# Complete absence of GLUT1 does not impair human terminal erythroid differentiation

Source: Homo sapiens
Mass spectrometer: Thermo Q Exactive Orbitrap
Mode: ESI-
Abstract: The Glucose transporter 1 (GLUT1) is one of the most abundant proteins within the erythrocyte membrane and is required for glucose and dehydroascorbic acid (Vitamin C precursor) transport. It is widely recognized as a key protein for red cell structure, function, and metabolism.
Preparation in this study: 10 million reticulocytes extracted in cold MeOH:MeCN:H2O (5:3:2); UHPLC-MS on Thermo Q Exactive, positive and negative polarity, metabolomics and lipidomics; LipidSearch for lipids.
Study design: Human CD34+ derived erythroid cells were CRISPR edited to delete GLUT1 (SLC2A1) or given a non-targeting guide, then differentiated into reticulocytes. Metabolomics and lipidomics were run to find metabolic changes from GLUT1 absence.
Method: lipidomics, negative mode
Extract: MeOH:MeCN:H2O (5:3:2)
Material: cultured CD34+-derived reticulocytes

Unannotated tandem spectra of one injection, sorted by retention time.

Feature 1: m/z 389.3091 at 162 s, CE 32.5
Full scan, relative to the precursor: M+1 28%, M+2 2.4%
mass_to_charge = np.array([59.0123, 64.9274, 84.9735, 120.9031, 149.0082, 231.0658, 380.4240])
height = np.array([100, 4, 3, 3, 3, 4, 4])

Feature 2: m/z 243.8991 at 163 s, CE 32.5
mass_to_charge = np.array([61.9869, 115.9196, 197.9056, 243.8991])
height = np.array([100, 4, 28, 13])

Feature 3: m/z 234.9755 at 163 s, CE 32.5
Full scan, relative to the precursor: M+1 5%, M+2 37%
mass_to_charge = np.array([59.0124, 207.9521])
height = np.array([100, 7])

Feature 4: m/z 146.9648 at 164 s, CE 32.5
mass_to_charge = np.array([61.9869])
height = np.array([100])

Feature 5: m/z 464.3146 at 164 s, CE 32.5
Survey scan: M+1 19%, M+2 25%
mass_to_charge = np.array([61.9869, 67.0958, 68.9238, 78.9576, 140.0107, 146.8866, 196.0373, 216.0589, 267.2694, 283.3307, 308.9608, 403.2658, 464.3143])
height = np.array([4, 4, 4, 100, 52, 4, 77, 6, 50, 8, 5, 8, 92])

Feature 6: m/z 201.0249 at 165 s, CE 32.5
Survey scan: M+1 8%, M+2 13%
mass_to_charge = np.array([59.0124, 99.9243, 157.0341, 159.0141, 201.0246])
height = np.array([100, 8, 8, 3, 16])

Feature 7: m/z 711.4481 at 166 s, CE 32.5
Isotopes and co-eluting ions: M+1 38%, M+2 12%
mass_to_charge = np.array([53.9117, 59.0124, 72.9345, 73.0282, 140.8855, 191.0769, 219.9391, 277.1802, 365.3302, 403.2470])
height = np.array([18, 53, 20, 35, 20, 20, 20, 100, 21, 32])

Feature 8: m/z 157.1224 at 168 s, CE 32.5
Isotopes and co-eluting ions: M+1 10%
mass_to_charge = np.array([59.0123, 76.9825, 92.1007, 98.9377, 99.9166, 113.0592, 113.0959, 113.9249, 145.0815, 157.1223])
height = np.array([8, 1, 4, 10, 1, 1, 3, 24, 1, 100])

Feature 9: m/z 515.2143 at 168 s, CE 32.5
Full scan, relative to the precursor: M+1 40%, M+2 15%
mass_to_charge = np.array([67.0560, 92.1017, 120.9790, 188.0266, 201.8387, 259.0824, 282.1050, 411.8454, 515.2137])
height = np.array([10, 12, 13, 13, 12, 14, 13, 14, 100])

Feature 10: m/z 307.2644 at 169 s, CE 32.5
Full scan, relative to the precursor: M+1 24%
mass_to_charge = np.array([55.6861, 55.7799, 63.1719, 64.9907, 78.0200, 112.5698, 119.6384, 141.3475, 273.3966, 307.2643])
height = np.array([7, 7, 8, 7, 8, 8, 8, 10, 9, 100])

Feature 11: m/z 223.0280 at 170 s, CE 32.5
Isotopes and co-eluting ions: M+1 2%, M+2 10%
mass_to_charge = np.array([59.0122, 61.9869, 74.9892, 76.0264, 92.1003, 92.1055, 149.0079, 223.0278])
height = np.array([4, 2, 5, 2, 9, 3, 3, 100])

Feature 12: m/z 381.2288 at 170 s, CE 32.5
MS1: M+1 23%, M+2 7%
mass_to_charge = np.array([78.9575, 99.0939, 308.9193, 311.1504, 381.2287])
height = np.array([3, 3, 3, 82, 100])

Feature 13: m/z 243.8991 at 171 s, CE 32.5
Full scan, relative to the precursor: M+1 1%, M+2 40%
mass_to_charge = np.array([61.9869, 115.9192, 197.9057, 243.8985])
height = np.array([100, 4, 34, 12])

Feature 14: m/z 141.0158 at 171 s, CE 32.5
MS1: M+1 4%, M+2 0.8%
mass_to_charge = np.array([59.0123])
height = np.array([100])

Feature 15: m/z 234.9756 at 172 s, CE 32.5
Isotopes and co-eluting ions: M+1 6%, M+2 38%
mass_to_charge = np.array([59.0124, 148.9377, 207.9513])
height = np.array([100, 4, 4])

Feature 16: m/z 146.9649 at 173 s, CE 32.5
mass_to_charge = np.array([61.9869])
height = np.array([100])

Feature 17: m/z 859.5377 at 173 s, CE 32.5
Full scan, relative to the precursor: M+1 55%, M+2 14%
mass_to_charge = np.array([83.0127, 221.1184, 277.1812, 283.3313, 551.3403, 641.3689, 859.5427])
height = np.array([52, 90, 100, 31, 36, 55, 35])

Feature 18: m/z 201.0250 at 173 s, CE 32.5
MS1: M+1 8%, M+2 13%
mass_to_charge = np.array([59.0124, 92.1006, 99.9242, 125.0959, 157.0345, 201.0248])
height = np.array([100, 5, 10, 3, 7, 17])

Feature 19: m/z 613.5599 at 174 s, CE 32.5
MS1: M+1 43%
mass_to_charge = np.array([62.0489, 92.1012, 283.2644, 317.1133])
height = np.array([4, 12, 100, 4])

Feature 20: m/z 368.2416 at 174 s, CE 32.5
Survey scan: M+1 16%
mass_to_charge = np.array([50.0181, 61.9869, 92.0999, 328.0458])
height = np.array([5, 100, 11, 5])

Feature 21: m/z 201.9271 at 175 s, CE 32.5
mass_to_charge = np.array([59.0123, 60.0158, 61.9869, 92.1025, 103.9137, 116.9270])
height = np.array([100, 13, 19, 14, 13, 33])

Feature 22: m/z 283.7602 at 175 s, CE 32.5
mass_to_charge = np.array([68.9470, 255.3112, 265.3059])
height = np.array([100, 92, 100])

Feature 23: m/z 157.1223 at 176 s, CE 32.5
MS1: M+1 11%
mass_to_charge = np.array([57.0331, 59.0124, 71.9878, 92.0993, 97.0645, 98.9377, 113.0958, 113.9249, 114.9330, 139.0745, 157.1223])
height = np.array([4, 17, 2, 9, 3, 16, 5, 47, 3, 4, 100])

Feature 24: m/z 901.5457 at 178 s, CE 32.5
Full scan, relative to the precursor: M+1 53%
mass_to_charge = np.array([78.9574, 79.0863, 92.1010, 221.2041, 241.0110, 242.1183, 283.2638, 461.0090, 532.0151, 547.2205, 880.3610, 901.5471])
height = np.array([47, 37, 66, 40, 40, 42, 100, 50, 45, 47, 50, 79])

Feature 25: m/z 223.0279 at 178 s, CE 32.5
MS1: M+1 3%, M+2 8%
mass_to_charge = np.array([51.9569, 74.9894, 89.9136, 92.0985, 110.0067, 149.0092, 223.0278])
height = np.array([2, 4, 2, 7, 2, 4, 100])

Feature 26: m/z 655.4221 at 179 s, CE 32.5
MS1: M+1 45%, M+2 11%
mass_to_charge = np.array([53.0823, 59.0124, 79.8698, 88.1155, 134.8563, 142.0913, 180.0904, 277.1801, 290.8362, 347.2235, 437.2552, 655.4222])
height = np.array([8, 100, 8, 12, 10, 10, 11, 93, 10, 54, 61, 29])

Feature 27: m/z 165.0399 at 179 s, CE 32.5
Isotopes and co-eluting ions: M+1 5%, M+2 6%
mass_to_charge = np.array([74.9893, 92.1002, 149.0084, 165.0400])
height = np.array([8, 3, 100, 16])

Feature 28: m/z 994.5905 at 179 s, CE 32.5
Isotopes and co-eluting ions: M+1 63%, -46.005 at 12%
mass_to_charge = np.array([83.0307, 92.1004, 196.0808, 313.7816])
height = np.array([47, 100, 57, 53])

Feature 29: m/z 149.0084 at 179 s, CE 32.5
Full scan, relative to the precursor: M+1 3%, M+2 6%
mass_to_charge = np.array([65.0129, 65.9971, 74.9894, 103.8656, 108.0434, 108.9855, 131.0599, 134.0672, 149.0085])
height = np.array([6, 4, 8, 6, 5, 4, 6, 4, 100])

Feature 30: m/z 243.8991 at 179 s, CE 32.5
mass_to_charge = np.array([61.9869, 92.1016, 115.9194, 197.9057, 243.8994])
height = np.array([100, 5, 3, 31, 14])

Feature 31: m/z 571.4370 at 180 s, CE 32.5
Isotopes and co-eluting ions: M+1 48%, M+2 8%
mass_to_charge = np.array([66.8965, 92.0990, 103.0926, 125.0959, 167.8831, 187.0969, 201.8500, 524.6466, 553.2313])
height = np.array([9, 11, 10, 71, 11, 100, 10, 12, 17])

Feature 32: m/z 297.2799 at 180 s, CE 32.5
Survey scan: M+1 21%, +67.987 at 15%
mass_to_charge = np.array([283.3334, 297.2795])
height = np.array([6, 100])

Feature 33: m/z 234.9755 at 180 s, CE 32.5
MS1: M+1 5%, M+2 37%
mass_to_charge = np.array([59.0124, 207.9516])
height = np.array([100, 7])

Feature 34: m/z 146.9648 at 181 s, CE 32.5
mass_to_charge = np.array([61.9869])
height = np.array([100])

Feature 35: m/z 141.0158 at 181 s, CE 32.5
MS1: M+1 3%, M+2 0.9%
mass_to_charge = np.array([59.0124])
height = np.array([100])

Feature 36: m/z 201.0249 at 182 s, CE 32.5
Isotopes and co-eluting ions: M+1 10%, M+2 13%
mass_to_charge = np.array([59.0123, 92.1021, 99.9242, 139.1120, 157.0353, 159.0141, 201.0250])
height = np.array([100, 5, 5, 3, 5, 4, 14])

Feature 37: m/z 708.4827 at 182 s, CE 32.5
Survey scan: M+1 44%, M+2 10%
mass_to_charge = np.array([59.0124, 78.9575, 92.0995, 143.1065, 283.2639])
height = np.array([15, 3, 9, 100, 35])

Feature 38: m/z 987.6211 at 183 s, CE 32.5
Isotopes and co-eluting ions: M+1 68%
mass_to_charge = np.array([92.1009, 94.8614, 158.0857, 205.1598, 377.3723, 521.2769, 751.4514])
height = np.array([61, 64, 62, 90, 75, 81, 100])

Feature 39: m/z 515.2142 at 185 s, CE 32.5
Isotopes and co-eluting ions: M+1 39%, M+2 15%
mass_to_charge = np.array([76.9942, 92.1007, 211.9969, 259.0827, 445.1376, 499.1832, 515.2147])
height = np.array([6, 32, 7, 7, 27, 13, 100])

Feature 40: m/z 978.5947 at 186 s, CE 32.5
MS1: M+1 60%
mass_to_charge = np.array([92.0982, 147.1470, 169.8874, 171.9350, 180.8305, 282.0161, 580.8569, 873.6450, 879.0060])
height = np.array([100, 27, 35, 36, 31, 35, 42, 36, 37])
